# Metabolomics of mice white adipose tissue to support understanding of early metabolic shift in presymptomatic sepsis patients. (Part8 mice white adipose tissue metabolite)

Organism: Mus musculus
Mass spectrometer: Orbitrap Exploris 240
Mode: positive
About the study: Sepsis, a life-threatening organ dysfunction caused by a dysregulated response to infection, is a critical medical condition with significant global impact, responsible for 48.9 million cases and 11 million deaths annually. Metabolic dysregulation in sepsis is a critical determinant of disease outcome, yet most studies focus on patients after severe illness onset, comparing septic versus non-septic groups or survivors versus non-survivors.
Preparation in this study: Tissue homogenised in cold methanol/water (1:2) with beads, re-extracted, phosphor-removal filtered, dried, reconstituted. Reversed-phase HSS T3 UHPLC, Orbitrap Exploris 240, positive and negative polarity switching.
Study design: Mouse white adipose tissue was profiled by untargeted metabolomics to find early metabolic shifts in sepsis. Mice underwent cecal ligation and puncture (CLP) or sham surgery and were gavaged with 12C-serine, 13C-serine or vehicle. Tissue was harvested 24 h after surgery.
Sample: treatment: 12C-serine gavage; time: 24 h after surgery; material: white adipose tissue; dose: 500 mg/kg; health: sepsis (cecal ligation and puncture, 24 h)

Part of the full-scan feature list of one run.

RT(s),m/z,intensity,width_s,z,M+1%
73,107.086,9.6e4,3,-,-
73,145.050,9.4e4,3,-,-
73,358.035,7.6e4,3,-,-
73,152.086,7.2e4,3,-,-
73,198.124,7.0e4,3,-,-
73,163.060,6.2e4,3,-,-
73,192.123,5.0e4,3,-,-
74,106.086,3.2e5,3,-,-
74,229.049,1.0e5,3,-,-
74,280.995,7.2e4,3,-,-
74,253.017,6.4e4,3,-,-
74,113.107,5.8e4,3,-,-
74,247.985,4.9e4,3,-,-
75,104.071,2.4e5,3,-,-
75,210.968,1.6e5,3,-,-
75,220.997,1.1e5,3,-,-
75,174.991,9.2e4,2,-,-
75,193.002,8.8e4,3,-,-
75,83.022,8.2e4,3,-,-
75,121.072,7.2e4,3,-,-
75,160.965,6.6e4,4,-,-
76,73.969,3.4e5,3,-,-
76,565.863,1.4e5,4,1,30
76,306.895,1.0e5,4,-,-
76,160.097,6.5e4,4,-,-
77,505.830,2.8e5,5,1,22
77,148.114,1.6e5,3,-,-
77,105.104,1.3e5,3,-,-
77,90.091,1.0e5,5,-,-
77,121.105,7.4e4,3,-,-
77,522.857,5.2e4,4,-,-
77,80.049,2.8e5,14,-,-
77,150.113,1.4e5,3,-,-
77,527.833,6.9e4,5,1,25
77,503.835,6.3e4,5,-,-
77,119.084,5.8e4,3,-,-
79,241.130,1.3e5,3,-,-
79,159.076,1.3e5,3,-,-
79,176.103,1.1e5,3,-,-
79,173.042,4.2e5,4,1,6
79,118.061,1.4e5,3,-,-
79,282.883,6.8e4,12,-,-
79,400.800,6.6e4,7,-,-
80,198.089,3.2e5,4,-,-
80,168.087,1.9e5,4,-,-
80,462.825,1.6e5,5,1,23
80,164.128,1.0e5,4,-,-
80,150.076,8.7e4,3,-,-
80,484.828,7.9e4,5,-,-
80,133.050,5.0e4,3,-,-
80,463.808,5.0e4,4,-,-
80,480.836,5.0e4,4,-,-
80,460.831,4.9e4,8,-,-
81,246.181,5.3e5,3,-,-
81,204.087,2.2e5,4,-,-
81,263.889,1.6e5,10,-,-
81,186.076,1.2e5,3,-,-
81,113.000,9.0e4,3,-,-
81,90.948,9.0e4,14,-,-
81,79.956,7.5e4,5,-,-
81,138.055,6.4e4,3,-,-
81,244.079,5.9e4,3,-,-
81,168.066,5.0e4,4,-,-
82,164.948,5.6e4,9,-,-
82,115.037,3.1e5,3,-,-
82,176.972,2.4e5,201,-,-
82,118.943,1.9e5,27,-,-
83,192.980,2.8e5,3,-,-
84,73.969,5.7e5,15,-,-
84,68.130,3.2e5,3,-,-
84,193.151,2.5e5,3,-,-
84,134.961,1.9e5,18,-,-
84,68.129,1.8e5,3,-,-
84,121.954,1.7e5,5,-,-
84,66.115,1.5e5,3,-,-
84,271.094,1.5e5,3,-,-
84,159.946,1.0e5,6,-,-
84,129.102,9.1e4,5,-,-
84,136.986,8.5e4,18,-,-
84,88.076,4.8e5,7,-,-
84,85.028,3.4e5,4,-,-
84,66.116,1.8e5,4,-,-
84,252.897,1.5e5,7,-,-
84,163.110,1.4e5,5,-,-
85,203.086,3.0e5,5,-,-
85,102.091,2.1e5,4,-,-
85,75.969,8.2e4,6,-,-
86,462.825,2.1e5,39,-,-
86,247.042,1.1e5,7,-,-
86,158.962,8.2e4,18,-,-
87,114.091,3.1e5,39,1,8
87,182.102,1.6e5,3,-,-
87,165.076,1.1e5,3,-,-
87,129.055,5.2e4,3,-,-
87,184.073,5.2e4,11,-,-
87,224.076,5.1e4,14,-,-
88,360.150,1.6e5,4,1,16
88,325.113,6.9e4,4,-,-
88,138.055,6.3e4,3,-,-
88,365.105,6.3e4,4,-,-
88,204.087,5.1e5,3,-,-
88,186.076,2.8e5,3,-,-
88,222.097,1.4e5,3,-,-
88,244.079,1.3e5,3,-,-
88,252.144,1.2e5,3,-,-
88,168.066,1.1e5,3,-,-
88,162.076,1.1e5,3,-,-
90,138.055,4.1e5,3,1,7
90,173.042,1.2e5,3,-,-
90,189.135,8.4e4,3,-,-
90,168.087,7.7e4,3,-,-
90,114.066,6.1e4,7,-,-
90,460.830,5.2e4,37,-,-
91,90.055,2.3e5,2,-,-
91,176.128,1.3e5,4,-,-
91,189.039,6.0e4,8,-,-
91,136.953,5.6e4,22,-,-
92,111.055,1.2e5,3,-,-
93,177.956,2.0e5,41,-,-
93,175.988,6.4e4,24,-,-
93,133.074,3.3e5,3,-,-
93,252.144,3.1e5,2,-,-
93,100.076,3.0e5,3,-,-
93,163.940,2.8e5,3,-,-
93,87.044,2.0e5,3,-,-
93,134.961,1.8e5,8,-,-
93,157.061,1.8e5,2,-,-
93,119.959,1.6e5,22,-,-
93,144.102,1.6e5,3,-,-
93,188.128,1.4e5,3,-,-
93,72.961,1.3e5,3,-,-
93,83.060,1.2e5,4,-,-
93,112.051,8.3e4,3,-,-
93,279.884,8.1e4,3,-,-
93,181.951,7.9e4,6,-,-
93,94.065,6.9e4,3,-,-
93,146.937,6.8e4,35,-,-
93,127.050,5.6e4,3,-,-
93,217.082,5.5e4,2,-,-
93,180.967,5.4e4,6,-,-
93,136.048,4.9e4,3,-,-
94,172.992,2.2e5,27,-,-
95,215.016,1.5e5,4,-,-
95,260.197,6.8e4,3,-,-
95,134.118,6.2e4,3,-,-
95,103.050,5.4e4,18,-,-
96,88.076,2.4e5,3,-,-
97,186.106,1.9e5,4,-,-
97,223.116,1.5e5,23,-,-
97,292.018,1.1e5,4,-,-
97,132.102,8.0e4,8,-,-
97,294.016,4.9e4,4,-,-
98,171.076,7.4e4,4,-,-
99,116.107,8.1e4,4,-,-
103,141.066,3.5e5,4,1,6
103,88.076,2.7e5,22,-,-
103,248.113,9.7e4,4,-,-
105,203.150,3.9e5,4,1,9
105,127.073,2.6e5,4,-,-
106,81.954,6.5e4,146,-,-
106,198.087,8.4e4,3,-,-
107,463.808,5.3e4,31,-,-
108,113.060,1.9e5,169,-,-
108,480.836,8.3e4,36,-,-
109,72.081,4.2e5,2,-,-
110,467.801,7.0e4,31,-,-
111,470.811,6.8e4,27,-,-
111,149.961,5.4e4,25,-,-
113,265.112,3.2e5,3,-,-
113,167.091,4.0e5,18,-,-
113,140.143,3.7e5,3,-,-
113,173.165,1.6e5,3,-,-
113,282.290,1.6e5,2,-,-
113,119.959,1.4e5,38,-,-
113,395.411,9.8e4,2,-,-
113,295.892,5.9e4,26,-,-
113,104.071,5.7e4,154,-,-
113,173.961,5.3e4,41,-,-
114,132.958,2.8e5,43,-,-
114,431.818,1.2e5,28,-,-
114,131.070,5.0e4,26,-,-
115,159.013,1.2e5,41,-,-
115,216.098,7.8e4,4,-,-
116,162.076,4.4e5,3,-,-
116,130.050,1.1e5,4,-,-
116,104.963,7.7e4,51,-,-
117,76.039,9.9e4,4,-,-
118,212.113,1.5e5,4,-,-
118,189.073,1.5e5,19,-,-
118,146.118,1.3e5,20,-,-
118,217.068,1.4e5,3,-,-
121,114.091,2.8e5,128,-,-
121,150.969,1.6e5,52,-,-
121,229.227,5.3e4,3,-,-
126,190.964,1.0e5,4,-,-
130,101.060,1.4e5,6,-,-
131,88.076,2.4e5,21,-,-
134,141.959,2.7e5,6,-,-
134,159.969,1.2e5,7,-,-
134,113.964,6.5e4,7,-,-
136,185.185,8.8e4,6,-,-
140,150.058,1.9e5,4,-,-
140,133.032,4.9e4,4,-,-
142,90.948,7.1e4,32,-,-
146,115.963,1.1e5,215,-,-
147,485.811,6.9e4,111,-,-
147,145.050,2.0e5,5,-,-
147,85.028,1.6e5,5,-,-
147,141.066,6.8e4,6,-,-
147,205.121,5.0e4,5,-,-
150,192.159,6.8e4,5,-,-
157,130.050,1.3e5,6,-,-
159,480.836,5.7e4,111,-,-
160,86.096,2.4e5,6,1,7
169,146.092,7.9e4,4,-,-
175,192.159,1.3e5,5,1,10
180,96.982,7.4e4,145,-,-
181,135.969,4.3e5,128,-,-
181,164.948,6.3e4,122,-,-
181,107.974,5.9e4,90,-,-
182,79.956,1.3e5,145,-,-
189,175.988,5.9e4,134,-,-
199,139.050,5.5e4,5,-,-
200,244.093,5.0e5,5,1,11
206,257.247,1.6e5,288,-,-
207,264.873,3.4e5,157,-,-
207,263.889,2.8e5,147,-,-
211,136.953,7.0e4,92,-,-
213,124.097,5.6e4,6,-,-
214,107.070,2.4e5,6,1,4
214,89.060,1.5e5,8,-,-
217,464.722,6.9e4,125,-,-
218,336.803,6.2e4,146,-,-
221,136.062,2.6e5,6,1,6
221,137.970,8.7e4,145,-,-
223,282.883,1.4e5,146,-,-
223,281.899,9.5e4,147,-,-
227,72.937,7.5e4,174,-,-
227,87.968,5.2e4,145,-,-
228,470.812,6.6e4,110,-,-
230,90.948,8.0e4,108,-,-
231,132.102,1.4e5,6,-,-
231,86.096,1.4e5,6,-,-
231,99.080,1.1e5,6,-,-
232,318.792,7.9e4,146,-,-
232,363.790,6.8e4,155,-,-
233,218.139,7.0e4,7,-,-
235,484.828,1.3e5,113,-,-
236,119.959,1.3e5,93,-,-
239,95.153,9.6e4,3,-,-
241,73.969,3.5e5,133,-,-
241,359.041,9.0e4,7,-,-
241,360.025,8.0e4,7,-,-
241,477.391,3.4e5,3,1,43
241,383.247,1.6e5,3,1,13
241,337.241,1.5e5,5,1,15
241,382.239,1.4e5,5,-,-
241,618.548,1.3e5,3,1,29
241,532.317,1.1e5,3,2,58
241,287.087,9.8e4,6,-,-
241,134.961,9.6e4,116,-,-
241,813.624,7.8e4,3,1,51
241,143.162,7.5e4,5,-,-
241,483.172,6.1e4,5,1,23
241,487.945,5.8e4,7,-,-
241,504.855,5.3e4,3,2,81
242,476.384,1.2e5,4,-,-
242,241.083,1.2e5,6,-,-
242,164.147,1.1e5,5,-,-
242,531.815,7.7e4,3,-,-
242,617.542,6.7e4,3,-,-
242,259.092,6.3e4,5,-,-
242,531.313,5.7e4,3,-,-
242,812.617,5.7e4,3,-,-
242,283.093,5.1e4,5,-,-
243,140.152,3.4e5,5,-,-
243,114.091,2.1e5,5,-,-
243,94.147,1.9e5,5,-,-
246,80.049,5.6e5,7,-,-
246,150.055,9.4e4,10,-,-
248,73.969,2.5e5,4,-,-
248,168.065,1.0e5,10,1,9
248,281.899,8.6e4,82,-,-
249,252.144,1.0e5,16,1,13
249,79.956,9.8e4,11,-,-
252,132.102,3.3e5,6,1,8
252,86.096,2.6e5,6,-,-
252,162.956,2.4e5,122,-,-
252,114.091,2.3e5,8,-,-
252,462.825,1.3e5,11,1,21
252,163.940,9.2e4,124,-,-
252,96.982,5.7e4,11,-,-
252,94.065,5.7e4,6,-,-
252,400.800,5.0e4,33,-,-
252,484.828,1.3e5,11,-,-
252,322.879,7.8e4,142,-,-
252,265.889,5.7e4,243,-,-
253,73.969,2.7e5,5,-,-
253,90.971,1.3e5,185,-,-
253,470.811,8.0e4,11,-,-
253,485.811,7.3e4,84,-,-
254,467.801,8.0e4,11,-,-
254,198.209,7.9e4,3,-,-
254,118.966,1.8e5,43,-,-
254,363.790,7.3e4,85,-,-
254,295.891,7.1e4,54,-,-
255,254.139,1.3e5,6,1,16
255,103.050,9.1e4,13,-,-
255,381.800,5.7e4,59,-,-
256,73.969,3.3e5,10,-,-
256,119.959,1.8e5,63,-,-
256,246.862,6.2e4,244,-,-
256,215.994,2.6e5,5,-,-
256,313.310,1.9e5,315,-,-
256,217.992,1.3e5,4,-,-
256,216.978,9.4e4,4,-,-
257,335.006,3.4e5,3,-,-
257,138.043,2.4e5,4,-,-
257,337.004,1.5e5,3,-,-
257,175.002,1.3e5,4,-,-
257,273.084,1.3e5,3,-,-
258,116.962,5.0e4,145,-,-
259,148.977,1.9e5,86,-,-
259,225.126,1.0e5,6,-,-
259,324.053,5.3e4,5,-,-
260,114.091,2.3e5,8,-,-
261,89.964,4.6e5,44,-,-
261,181.026,3.7e5,4,-,-
261,198.053,6.2e4,3,-,-
261,149.081,8.0e4,13,-,-
261,184.118,5.0e4,9,-,-
262,75.044,9.5e4,11,-,-
263,189.073,5.2e5,10,1,9
263,152.107,4.7e5,7,1,10
263,146.118,4.6e5,10,1,7
263,139.050,1.5e5,4,-,-
263,121.040,8.8e4,4,-,-
263,119.070,6.9e4,9,-,-
263,93.055,5.7e4,9,-,-
264,112.051,3.6e5,4,-,-
264,262.129,2.4e5,3,-,-
264,226.082,1.4e5,2,-,-
265,182.081,3.1e5,3,1,10
265,165.055,1.5e5,4,-,-
265,136.076,7.3e4,4,-,-
265,166.086,5.6e4,4,-,-
266,431.819,8.8e4,46,-,-
267,79.956,7.5e4,45,-,-
269,126.066,1.1e5,2,-,-
270,74.060,3.6e5,41,-,-
271,114.091,2.6e5,12,-,-
271,73.969,2.4e5,41,-,-
271,102.091,1.4e5,3,-,-
271,203.178,1.3e5,2,-,-
271,88.968,7.4e4,22,-,-
271,204.979,5.2e4,3,-,-
272,261.144,2.3e5,2,-,-
272,282.119,2.2e5,3,-,-
273,204.134,2.3e5,3,-,-
274,153.041,4.9e5,3,-,-
274,175.023,5.8e4,2,-,-
275,114.091,2.8e5,4,-,-
276,245.077,5.2e5,3,1,10
276,154.123,1.6e5,3,-,-
276,241.128,5.1e4,7,-,-
277,118.123,2.0e5,3,-,-
277,172.146,1.1e5,3,-,-
277,96.081,8.5e4,3,-,-
277,283.033,7.8e4,3,-,-
277,345.002,7.4e4,3,-,-
280,86.060,2.6e5,4,-,-
280,136.062,1.2e5,27,-,-
280,266.139,5.0e4,15,-,-
281,196.181,3.1e5,3,-,-
281,210.112,1.8e5,8,1,12
281,96.044,1.5e5,39,-,-
281,204.134,1.9e5,3,-,-
283,252.123,1.8e5,9,1,16
283,202.004,1.6e5,3,-,-
283,124.053,1.0e5,3,-,-
283,204.002,7.2e4,3,-,-
284,250.144,1.7e5,8,1,22
284,159.013,1.3e5,103,-,-
286,172.170,7.6e4,8,-,-
286,135.044,6.6e4,7,-,-
287,198.209,1.4e5,3,-,-
287,89.071,8.1e4,76,-,-
288,166.072,8.7e4,3,-,-
288,339.059,2.8e5,3,-,-
289,236.128,3.4e5,12,1,14
290,229.155,7.2e4,3,-,-
290,218.175,6.8e4,3,-,-
291,156.138,4.1e5,4,-,-
293,212.206,1.8e5,4,2,30
294,114.091,2.7e5,19,-,-
294,172.133,1.9e5,3,-,-
294,196.097,1.4e5,2,-,-
294,217.068,9.0e4,19,-,-
294,177.076,7.9e4,19,-,-
296,167.118,4.9e4,4,-,-
